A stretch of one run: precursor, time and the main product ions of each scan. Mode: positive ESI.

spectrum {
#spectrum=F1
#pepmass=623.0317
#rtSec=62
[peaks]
540.0060;100.0
623.0327;96.9
477.9883;35.7
558.0154;28.4
393.9698;22.3
475.9934;20.4
455.9846;18.3
413.9750;14.2
415.9713;13.1
541.0093;12.5
331.9540;11.0
351.9592;7.2
289.9420;6.7
353.9547;4.6
457.9817;4.6
478.9856;4.5
287.9463;4.3
}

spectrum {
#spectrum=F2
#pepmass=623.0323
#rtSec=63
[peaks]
540.0052;100.0
623.0321;90.9
477.9897;39.2
558.0164;36.3
393.9691;25.5
475.9936;24.5
455.9873;19.5
415.9709;16.6
413.9756;15.5
331.9517;13.5
541.0105;11.2
351.9593;10.0
289.9427;7.4
457.9825;6.4
373.9642;4.8
291.9379;4.8
353.9538;4.7
395.9684;4.6
559.0217;4.4
287.9477;4.4
478.9938;4.3
329.9584;4.2
}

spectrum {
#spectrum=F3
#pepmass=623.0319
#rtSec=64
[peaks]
540.0053;100.0
623.0318;88.8
477.9889;39.8
558.0157;32.9
475.9924;23.9
455.9861;22.0
393.9699;21.5
415.9715;16.1
413.9746;14.6
331.9533;12.2
541.0082;11.3
351.9576;10.2
289.9444;6.9
457.9818;6.6
287.9470;5.4
353.9549;5.3
333.9479;4.6
395.9651;4.5
291.9395;4.3
329.9580;4.1
290.9259;4.0
269.9367;4.0
}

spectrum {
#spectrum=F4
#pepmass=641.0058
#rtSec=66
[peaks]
602.0219;100.0
603.0192;25.8
640.9985;15.7
582.0153;11.4
604.0379;10.3
637.9739;9.9
597.8369;8.7
501.9950;8.4
177.9932;8.2
217.0694;7.6
519.0026;7.2
477.9669;7.1
540.0400;7.1
539.9990;6.9
171.1121;6.6
219.0679;6.3
520.9885;6.3
293.1133;6.2
479.1548;6.0
517.9979;6.0
413.0252;5.9
}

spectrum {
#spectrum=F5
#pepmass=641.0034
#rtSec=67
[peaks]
602.0220;100.0
603.0237;11.7
404.0753;8.0
539.9938;6.8
622.0208;6.3
162.0742;6.1
455.9778;6.1
641.0095;5.8
251.0864;5.4
328.9948;5.2
222.9984;5.1
381.0971;5.1
584.0347;5.1
582.0025;5.0
314.0601;4.7
353.0262;4.7
440.1522;4.7
408.0286;4.6
362.0791;4.5
301.0701;4.2
308.1235;4.2
323.1107;4.2
}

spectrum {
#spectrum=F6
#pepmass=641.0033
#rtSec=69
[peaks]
602.0161;100.0
460.9755;13.5
201.1143;13.2
603.0205;12.8
428.4947;12.1
562.0120;11.9
518.0090;11.4
540.0372;10.9
356.1272;10.6
583.0318;10.6
591.2268;9.9
419.1363;9.3
455.9969;9.3
398.9610;9.0
373.0783;8.7
425.1318;8.2
416.9951;8.0
581.9750;8.0
269.1264;7.9
539.9863;7.7
}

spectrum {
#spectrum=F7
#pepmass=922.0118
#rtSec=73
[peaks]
922.0058;100.0
622.0369;8.5
373.1090;5.6
455.9976;4.8
388.1123;4.8
481.1800;4.6
257.1172;4.4
205.0151;4.3
220.9902;4.3
}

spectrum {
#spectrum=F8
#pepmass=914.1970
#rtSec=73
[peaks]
293.1750;100.0
294.1753;19.7
644.0117;18.9
291.1136;9.1
291.1638;9.1
545.0566;4.8
645.0095;4.2
}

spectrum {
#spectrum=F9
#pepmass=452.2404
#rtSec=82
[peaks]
192.1019;100.0
190.0836;15.6
193.1090;15.3
192.0722;8.8
209.1251;6.1
174.1277;5.8
330.1699;5.7
165.0450;5.5
131.0011;4.9
175.0594;4.7
201.0244;4.7
287.9317;4.6
307.1276;4.6
312.9828;4.6
195.0848;4.5
301.0502;4.5
181.1017;4.4
}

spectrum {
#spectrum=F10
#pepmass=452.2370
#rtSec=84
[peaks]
192.1025;100.0
193.1043;17.7
190.0869;10.2
262.1183;6.5
188.9550;6.4
142.0520;5.9
213.1189;5.8
409.1618;5.2
215.0335;4.8
187.1082;4.7
191.0518;4.6
187.0703;4.4
305.0760;4.4
194.1101;4.3
132.0847;4.3
307.1497;4.2
357.1261;4.2
363.0958;4.1
201.9835;4.0
}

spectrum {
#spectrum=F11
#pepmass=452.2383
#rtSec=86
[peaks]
192.1030;100.0
190.0845;24.7
193.1030;10.9
175.0592;9.9
119.0860;7.0
369.0881;7.0
191.0863;6.9
160.0751;6.5
288.1073;6.2
317.9751;6.1
359.2280;6.0
156.9943;5.5
181.9742;5.5
199.0534;5.5
208.9475;5.4
307.0693;5.3
198.1255;5.3
213.1218;5.3
217.0605;5.3
335.1525;5.0
213.2085;4.8
285.0314;4.7
}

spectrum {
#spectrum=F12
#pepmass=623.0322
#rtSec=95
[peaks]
623.0320;100.0
540.0062;91.6
477.9885;37.2
558.0164;32.7
475.9924;20.8
393.9704;20.7
455.9867;16.9
413.9762;13.9
415.9731;12.5
541.0073;12.2
331.9529;10.5
351.9590;6.5
289.9412;6.2
457.9829;6.0
290.9258;4.5
478.9875;4.5
353.9566;3.8
}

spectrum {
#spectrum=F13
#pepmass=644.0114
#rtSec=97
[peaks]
644.0104;100.0
602.0241;78.2
540.0006;16.2
582.0114;12.1
603.0252;10.8
639.9688;9.1
599.9650;8.5
518.0091;8.0
520.0026;7.1
125.0094;6.3
366.0476;6.1
620.0046;6.0
204.0187;5.5
289.0446;5.5
306.0672;5.5
439.9651;5.4
456.0021;5.4
640.9703;5.4
277.9418;5.3
563.0106;5.1
631.0076;5.1
475.8012;4.9
}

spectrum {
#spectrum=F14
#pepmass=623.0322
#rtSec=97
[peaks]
623.0316;100.0
540.0062;98.3
477.9896;38.6
558.0179;34.5
393.9699;21.9
475.9943;21.4
455.9872;18.4
413.9762;15.2
415.9723;12.9
541.0085;10.8
331.9550;10.1
351.9595;8.7
457.9819;6.8
289.9451;6.6
329.9583;4.1
373.9668;4.1
353.9557;4.1
478.9862;4.0
}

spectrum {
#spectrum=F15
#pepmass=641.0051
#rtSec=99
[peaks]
602.0255;100.0
641.0010;19.5
603.0313;17.9
582.0234;10.2
562.0095;7.6
541.9980;6.7
540.0079;5.3
518.0062;5.1
638.9672;5.0
304.0846;4.6
336.0842;4.4
604.0204;4.4
125.9932;4.3
}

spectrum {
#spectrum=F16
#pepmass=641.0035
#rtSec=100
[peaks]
602.0246;100.0
641.0038;23.9
603.0339;12.5
582.0225;8.9
477.9860;5.2
247.0829;4.9
333.0471;4.8
518.9804;4.6
415.9946;4.6
518.0052;4.4
539.0291;4.4
456.0266;4.3
213.1270;4.2
}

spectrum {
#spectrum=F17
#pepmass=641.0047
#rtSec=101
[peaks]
602.0228;100.0
603.0140;25.0
640.9990;11.0
622.0276;6.0
152.0678;5.8
480.1192;5.7
309.9944;5.7
405.2335;5.6
397.0460;4.9
540.0188;4.9
123.9987;4.8
424.0523;4.5
519.9957;4.5
455.9822;4.5
582.0154;4.5
583.0336;4.4
370.1131;4.3
428.0119;4.2
511.6157;4.1
542.0159;4.1
188.0346;4.1
235.0490;4.1
}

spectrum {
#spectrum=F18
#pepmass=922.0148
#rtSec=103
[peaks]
922.0150;100.0
622.0334;14.1
644.0048;7.7
203.0235;7.0
305.1548;6.3
641.9310;6.3
264.9203;6.1
389.0659;6.1
298.1143;5.5
480.9735;5.3
559.8844;5.3
507.7422;5.1
214.1140;5.0
299.1235;4.9
301.1536;4.8
265.0240;4.7
297.2119;4.7
303.1104;4.7
381.1900;4.7
913.1419;4.6
}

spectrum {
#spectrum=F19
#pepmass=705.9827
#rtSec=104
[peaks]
644.0120;100.0
705.9844;65.3
602.0266;46.2
685.9722;22.3
645.0149;22.2
622.0312;13.7
603.0267;8.9
540.0095;8.7
582.0119;8.6
677.9635;8.0
644.0727;6.8
359.3785;6.7
437.4370;6.5
703.9990;6.2
659.0296;5.7
564.8284;5.3
125.9941;5.0
666.9571;5.0
666.1516;4.9
187.0088;4.8
352.9095;4.8
484.7487;4.8
}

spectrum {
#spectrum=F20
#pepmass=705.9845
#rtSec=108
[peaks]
644.0117;100.0
705.9880;52.4
602.0215;45.4
622.0173;18.8
645.0052;17.3
603.0289;9.4
645.0477;9.3
677.9858;8.7
497.0646;7.1
290.0074;7.0
248.9590;6.8
582.0150;6.8
227.0656;6.6
424.0530;6.5
599.9496;6.5
448.1044;6.5
685.9691;6.5
281.0956;6.3
538.0189;6.1
540.0013;6.1
659.9830;6.0
269.9333;5.9
}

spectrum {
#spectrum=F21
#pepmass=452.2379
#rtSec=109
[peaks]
192.1040;100.0
190.0869;33.9
193.1035;19.6
177.0821;11.7
450.2343;5.6
213.1316;4.3
242.0135;4.3
171.1017;4.2
}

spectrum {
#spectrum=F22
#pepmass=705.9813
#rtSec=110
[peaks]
644.0173;100.0
602.0189;65.2
705.9739;59.4
622.0283;16.3
540.0228;12.7
685.9849;12.7
645.0118;10.7
337.2118;10.4
582.0303;9.6
603.0224;9.4
264.9683;8.7
311.9507;8.2
657.9788;7.6
604.1063;6.9
485.8824;6.8
686.9828;6.5
299.1174;6.4
601.9637;6.2
579.9560;6.0
219.0528;5.7
397.4737;5.6
414.9600;5.5
}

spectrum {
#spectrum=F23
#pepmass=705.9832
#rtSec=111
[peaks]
644.0126;100.0
705.9825;46.5
602.0184;32.9
605.1878;10.6
685.9932;9.8
582.0009;9.0
603.0278;8.7
622.0137;8.5
363.1208;8.2
645.0215;7.2
622.0554;7.0
414.0406;6.8
540.0043;6.6
332.0393;6.4
401.0535;6.4
492.0142;6.4
601.9606;6.4
685.9547;6.3
466.2434;5.8
619.9661;5.7
404.9854;5.5
255.9853;5.3
}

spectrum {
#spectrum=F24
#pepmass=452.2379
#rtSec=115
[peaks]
192.1032;100.0
190.0891;16.1
193.1039;11.2
450.2213;6.1
198.0701;4.7
191.0869;4.1
}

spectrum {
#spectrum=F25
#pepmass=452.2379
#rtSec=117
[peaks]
192.1028;100.0
190.0845;30.9
193.1064;11.2
450.2228;10.5
191.0904;8.7
359.2478;6.6
270.0085;6.1
292.1490;5.7
276.0605;4.9
151.0764;4.3
189.0260;4.2
263.0344;4.1
}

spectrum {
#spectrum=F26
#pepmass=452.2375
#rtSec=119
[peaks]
192.1020;100.0
190.0864;63.5
193.1056;16.4
191.0893;12.7
160.0802;8.5
192.0528;5.9
450.2216;5.0
189.1070;4.7
262.0150;4.7
251.1425;4.3
199.1084;4.2
125.0790;4.1
}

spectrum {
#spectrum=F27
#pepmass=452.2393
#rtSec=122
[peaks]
192.1021;100.0
190.0878;22.2
193.1021;15.9
191.0880;10.5
450.2349;6.9
151.0751;6.5
145.1045;4.7
245.1007;4.7
322.0524;4.7
138.0571;4.3
164.0189;4.3
176.0638;4.2
345.1462;4.2
323.2293;4.2
177.0560;4.1
199.0317;4.1
262.1358;4.0
375.1271;4.0
}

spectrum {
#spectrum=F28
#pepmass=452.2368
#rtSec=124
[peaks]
192.1021;100.0
190.0838;14.3
193.1032;10.2
}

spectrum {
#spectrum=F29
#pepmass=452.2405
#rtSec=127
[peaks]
192.1011;100.0
193.1044;14.5
190.0865;11.0
}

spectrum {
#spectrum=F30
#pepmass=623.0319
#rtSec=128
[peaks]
540.0055;100.0
623.0314;99.8
477.9890;37.1
558.0155;37.0
475.9928;24.6
393.9696;23.9
455.9879;19.4
413.9754;14.7
415.9718;13.6
541.0091;13.1
331.9541;10.7
351.9587;8.1
457.9857;6.9
289.9430;5.5
269.9365;5.4
353.9536;5.1
395.9672;4.3
290.9283;4.2
333.9473;4.2
}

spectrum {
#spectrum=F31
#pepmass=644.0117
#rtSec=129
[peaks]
644.0155;100.0
602.0200;80.4
603.0219;20.6
518.0022;12.5
542.0074;12.0
582.0159;9.3
540.0008;8.8
290.0092;7.6
641.0034;7.3
213.1190;6.9
529.1761;6.7
637.9667;6.6
363.1877;6.5
604.0483;6.2
324.0448;6.0
435.9945;5.7
223.0382;5.6
502.6035;5.6
531.1409;5.6
603.0927;5.6
453.1793;5.5
369.1604;5.3
}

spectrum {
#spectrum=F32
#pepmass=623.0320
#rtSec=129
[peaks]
540.0057;100.0
623.0323;95.4
477.9895;38.8
558.0168;33.7
393.9689;22.3
475.9933;22.0
455.9865;18.1
415.9732;13.8
413.9747;13.8
541.0095;12.7
331.9526;11.0
351.9610;6.7
457.9835;6.5
289.9429;5.5
353.9547;5.3
373.9623;5.0
478.9886;4.6
290.9277;4.2
291.9372;4.2
287.9487;4.2
}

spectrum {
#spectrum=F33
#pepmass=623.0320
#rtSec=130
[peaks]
540.0065;100.0
623.0320;99.5
477.9891;40.4
558.0160;37.0
393.9714;27.7
475.9931;23.9
455.9864;21.9
413.9767;16.0
415.9727;13.8
331.9536;12.5
541.0092;11.7
351.9598;9.1
457.9830;7.0
289.9443;6.8
333.9491;5.1
353.9555;5.1
291.9383;4.6
269.9372;4.3
329.9579;4.3
478.9885;4.2
373.9639;4.1
287.9474;4.1
}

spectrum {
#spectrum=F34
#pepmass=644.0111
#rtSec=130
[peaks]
602.0244;100.0
644.0136;84.0
582.0087;21.9
639.9711;12.4
456.0075;10.5
622.0367;9.6
538.0244;8.4
125.9908;8.3
393.9719;8.3
540.0110;8.1
269.9289;7.7
603.0112;7.5
193.0679;7.3
182.0359;7.0
391.0604;7.0
252.9350;6.8
266.9345;6.8
379.0676;6.8
177.0527;6.7
468.1350;6.7
518.0046;6.6
637.9654;6.5
}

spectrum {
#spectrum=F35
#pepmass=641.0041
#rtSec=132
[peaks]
602.0237;100.0
640.9999;32.9
603.0309;23.5
540.0031;14.9
582.0146;10.9
631.7067;8.9
518.0066;8.4
525.0763;8.3
370.8951;7.8
354.1777;7.6
359.1485;7.4
354.0496;7.0
482.1444;6.8
253.0764;6.7
542.0109;6.7
289.1435;6.6
407.0967;6.5
455.1551;6.5
223.1017;6.4
294.0480;6.4
566.0706;6.2
601.9445;6.0
}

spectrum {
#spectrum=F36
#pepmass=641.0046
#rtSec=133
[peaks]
602.0259;100.0
603.0264;11.6
582.0121;9.6
604.0337;6.5
229.0488;4.6
351.0898;4.4
596.1136;4.4
149.0574;4.3
213.1181;4.1
}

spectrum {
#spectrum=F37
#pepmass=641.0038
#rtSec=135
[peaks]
602.0273;100.0
641.0121;11.8
603.0302;8.8
331.2145;7.1
582.0167;6.5
476.9985;4.8
222.0247;4.8
562.0123;4.6
314.1254;4.6
}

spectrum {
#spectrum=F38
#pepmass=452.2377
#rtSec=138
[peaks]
192.1024;100.0
193.1067;12.4
190.0879;12.2
160.0789;4.8
}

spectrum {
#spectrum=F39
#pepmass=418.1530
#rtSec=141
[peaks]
221.0826;100.0
203.0725;40.1
159.0790;26.3
245.1161;26.0
217.1231;25.6
199.1085;18.5
171.1201;14.4
105.0719;13.5
147.0782;12.6
218.1289;12.3
208.0583;12.2
235.0473;11.8
140.0681;10.8
225.0891;9.9
173.1309;9.6
416.2142;9.6
175.0775;9.3
276.1427;8.9
200.1189;8.8
258.0834;8.8
187.1169;8.2
231.0832;8.2
}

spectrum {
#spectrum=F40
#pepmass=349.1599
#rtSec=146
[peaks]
190.0720;100.0
162.0771;16.6
206.0420;13.2
208.0616;10.8
220.1418;9.0
136.0395;8.8
232.0851;8.7
201.0425;8.4
124.0791;7.6
247.9308;7.3
307.1524;7.3
105.0727;7.0
132.1057;6.9
215.0957;6.9
178.0509;6.8
303.1701;6.8
108.0438;6.7
156.0093;6.7
152.0716;6.6
123.0802;6.4
143.0488;6.4
291.1948;6.4
}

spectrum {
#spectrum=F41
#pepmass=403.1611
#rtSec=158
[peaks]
220.0969;100.0
221.0996;11.7
224.0548;10.0
166.0507;5.0
209.1288;5.0
}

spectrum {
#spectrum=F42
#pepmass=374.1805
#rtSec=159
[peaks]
228.1132;100.0
229.1143;25.8
150.0690;10.9
200.1196;10.8
245.1422;8.2
311.1484;7.8
190.0704;4.9
227.0723;4.7
107.0621;4.5
}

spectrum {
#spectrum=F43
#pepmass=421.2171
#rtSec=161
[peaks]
262.1286;100.0
144.1022;70.8
263.1270;11.9
244.1168;11.3
209.1316;8.9
276.1426;8.8
133.0499;8.7
98.0982;7.3
216.1197;5.5
145.1046;5.2
363.1704;5.0
257.1056;4.6
181.1416;4.3
}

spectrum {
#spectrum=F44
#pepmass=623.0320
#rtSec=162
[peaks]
540.0062;100.0
623.0320;97.1
477.9894;36.2
558.0164;33.7
475.9937;24.5
393.9709;23.1
455.9868;20.5
413.9763;14.7
415.9727;14.1
541.0098;11.0
331.9541;10.1
351.9604;9.1
457.9840;6.2
289.9428;5.8
478.9865;5.3
353.9569;5.3
287.9485;4.6
559.0215;4.3
373.9626;4.2
329.9560;4.0
}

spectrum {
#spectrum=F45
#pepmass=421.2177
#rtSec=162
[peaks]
262.1277;100.0
144.1031;43.9
244.1169;12.4
220.0974;12.3
98.0977;12.2
263.1312;11.4
421.2147;6.1
245.1229;4.5
216.1242;4.3
}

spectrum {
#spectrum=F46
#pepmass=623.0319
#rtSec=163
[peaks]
623.0318;100.0
540.0058;97.9
477.9884;36.7
558.0176;31.3
393.9701;20.8
455.9862;19.6
475.9931;18.9
413.9765;13.8
331.9529;11.6
541.0098;11.1
415.9712;10.7
351.9603;7.4
289.9411;6.3
457.9821;6.1
395.9657;4.8
559.0200;4.7
}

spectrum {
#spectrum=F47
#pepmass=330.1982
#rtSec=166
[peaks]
284.0914;100.0
237.1352;39.4
285.0960;26.8
121.0670;24.4
166.0604;20.8
116.0722;17.0
261.1371;15.8
110.0722;14.4
178.0500;13.9
190.0461;11.7
279.1456;8.4
262.1382;7.8
223.1564;7.4
213.1278;6.9
156.0725;6.9
186.1111;6.7
233.1389;6.5
174.0781;6.4
107.0517;6.2
164.0364;5.4
173.1286;5.4
191.1065;5.2
}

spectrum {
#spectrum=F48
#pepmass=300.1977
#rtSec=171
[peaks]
202.1081;100.0
216.1210;76.3
102.0924;53.9
245.1544;52.4
143.0956;50.1
231.0568;48.6
144.1019;40.3
143.1149;33.1
123.1184;27.2
203.1076;25.4
249.0680;24.3
227.1423;20.5
104.1094;20.3
115.0603;19.1
170.0626;18.9
256.1950;18.7
110.0733;18.0
226.0632;17.4
298.0999;17.4
189.1210;17.0
192.0263;17.0
233.1154;17.0
}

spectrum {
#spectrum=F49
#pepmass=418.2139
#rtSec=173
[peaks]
258.0870;100.0
262.1284;74.9
248.1148;61.5
376.1966;56.9
220.1098;37.2
413.1666;36.5
213.1252;33.6
233.1402;32.3
144.1064;29.4
202.1068;29.1
223.1083;25.5
261.1347;21.9
116.0712;21.8
279.1429;21.3
259.0961;16.9
216.1270;15.3
385.1684;14.9
249.1136;13.8
110.0760;12.1
262.0774;11.8
377.1997;11.8
285.0815;11.6
}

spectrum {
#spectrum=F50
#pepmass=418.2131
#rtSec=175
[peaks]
258.0877;100.0
248.1125;17.7
213.1241;17.6
262.1315;13.6
259.0896;12.2
220.1083;9.8
376.1994;9.8
413.1716;9.8
234.1176;8.5
261.1339;7.9
276.0959;7.3
117.0731;7.0
290.0763;6.4
175.1075;6.3
138.0657;5.9
304.0848;5.9
217.1283;5.7
233.1401;5.6
202.0940;5.2
178.0534;5.1
234.0940;5.0
279.1424;5.0
}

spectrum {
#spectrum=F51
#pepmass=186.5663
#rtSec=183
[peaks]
159.0429;100.0
154.0267;93.3
173.1396;93.3
175.0610;84.6
144.0941;61.5
119.0588;60.6
145.0949;58.6
163.9365;53.9
128.0390;51.0
140.0375;51.0
}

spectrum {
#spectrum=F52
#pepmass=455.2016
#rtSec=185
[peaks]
178.0867;100.0
296.1124;89.8
132.0808;55.9
278.1043;21.2
297.1159;15.2
179.0893;11.0
180.1003;8.7
120.0826;8.5
250.1076;7.5
291.1667;7.4
133.0865;6.9
105.0725;6.0
455.2067;4.0
}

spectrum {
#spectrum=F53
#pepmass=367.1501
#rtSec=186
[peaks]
208.0605;100.0
190.0503;22.3
218.0471;13.4
209.0636;11.2
151.0411;4.9
}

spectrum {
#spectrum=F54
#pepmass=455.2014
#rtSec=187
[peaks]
178.0866;100.0
296.1132;73.2
132.0816;60.3
278.1017;13.2
179.0901;10.9
120.0820;9.6
297.1161;9.5
133.0859;6.7
180.1036;6.6
250.1078;5.1
291.1676;4.7
130.0691;4.3
}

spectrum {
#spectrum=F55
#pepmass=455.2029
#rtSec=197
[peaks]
178.0872;100.0
132.0825;71.4
296.1162;70.5
227.1371;22.9
278.0989;21.5
179.0895;21.1
130.0842;18.5
120.0839;16.7
291.1685;15.4
220.0445;12.2
192.1052;10.2
439.2949;9.9
149.0618;9.7
119.0437;9.6
133.0868;9.3
231.0720;9.1
135.0849;8.9
159.1154;8.9
201.1224;8.8
297.1160;8.6
133.0657;8.5
285.1225;7.9
}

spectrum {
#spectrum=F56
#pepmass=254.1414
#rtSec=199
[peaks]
254.1414;100.0
167.0739;41.9
154.0666;21.4
221.1059;12.1
239.1192;11.9
184.1007;10.8
155.0707;9.8
235.1249;9.2
196.1033;8.7
168.0796;8.5
195.0895;8.2
183.0657;7.0
181.0854;6.1
183.0914;6.1
96.0830;5.7
197.1057;5.5
237.1406;5.3
123.1182;5.3
156.0794;5.2
169.0756;4.7
194.0942;4.5
225.1419;4.5
}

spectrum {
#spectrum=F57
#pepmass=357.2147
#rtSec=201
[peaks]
216.1250;100.0
202.1077;70.8
316.0370;43.9
355.0973;39.8
345.1111;37.4
159.0666;36.7
217.1245;24.3
123.1187;23.5
302.0207;21.1
298.0253;18.5
157.0980;18.3
145.0503;16.8
346.1139;16.2
102.0892;15.6
213.1292;14.1
115.0403;13.9
161.0953;13.5
317.0449;12.5
309.0932;12.1
306.0536;10.6
324.2153;10.3
135.1143;10.0
}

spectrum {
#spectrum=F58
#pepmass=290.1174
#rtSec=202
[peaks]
236.0556;100.0
242.0526;74.8
290.1171;69.7
271.0905;50.7
262.0848;41.4
233.0474;34.0
243.0578;13.3
234.0526;9.1
282.0956;6.8
254.0632;4.1
}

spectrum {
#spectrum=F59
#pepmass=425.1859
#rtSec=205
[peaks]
290.1168;100.0
299.1238;76.2
425.1854;36.8
271.0928;15.3
262.0851;13.7
271.1416;11.9
291.1216;5.2
242.0534;5.1
293.1177;5.0
311.1302;4.2
282.0988;4.1
}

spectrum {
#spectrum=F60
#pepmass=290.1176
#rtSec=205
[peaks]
236.0563;100.0
242.0523;24.3
233.0471;17.9
290.1189;17.0
271.0905;12.3
262.0859;11.4
243.0577;6.6
}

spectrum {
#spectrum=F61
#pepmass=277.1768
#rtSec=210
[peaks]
277.1754;100.0
178.0498;88.3
234.1112;36.0
166.0500;22.8
230.1079;8.6
205.1053;8.2
133.0726;8.1
131.0898;7.6
254.1376;7.6
159.1205;7.4
99.0435;6.8
257.1059;6.6
146.1228;6.4
147.0869;6.4
99.9931;6.2
191.0826;6.0
216.1118;5.8
233.1125;5.6
108.0457;5.5
176.9818;5.0
232.0957;4.9
253.1314;4.8
}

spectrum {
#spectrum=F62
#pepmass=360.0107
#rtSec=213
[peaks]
297.1481;100.0
343.1527;25.2
251.1417;19.4
298.1512;16.2
217.0888;11.9
224.1168;8.7
252.1479;7.0
344.1535;6.0
209.0978;5.2
203.0731;5.0
258.1700;4.8
279.1370;4.2
}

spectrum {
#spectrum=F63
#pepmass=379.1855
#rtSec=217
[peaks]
220.0978;100.0
234.1129;33.8
178.0504;18.7
221.0999;12.2
166.0490;9.8
220.0673;9.1
235.1141;6.3
}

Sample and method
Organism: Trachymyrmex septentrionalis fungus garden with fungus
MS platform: maXis
Sample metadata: extract: dichloromethane-methanol 2:1; method: C18 reverse phase, ESI positive, maXis Q-TOF; material: fungus garden; strain: JKS1884
Dataset: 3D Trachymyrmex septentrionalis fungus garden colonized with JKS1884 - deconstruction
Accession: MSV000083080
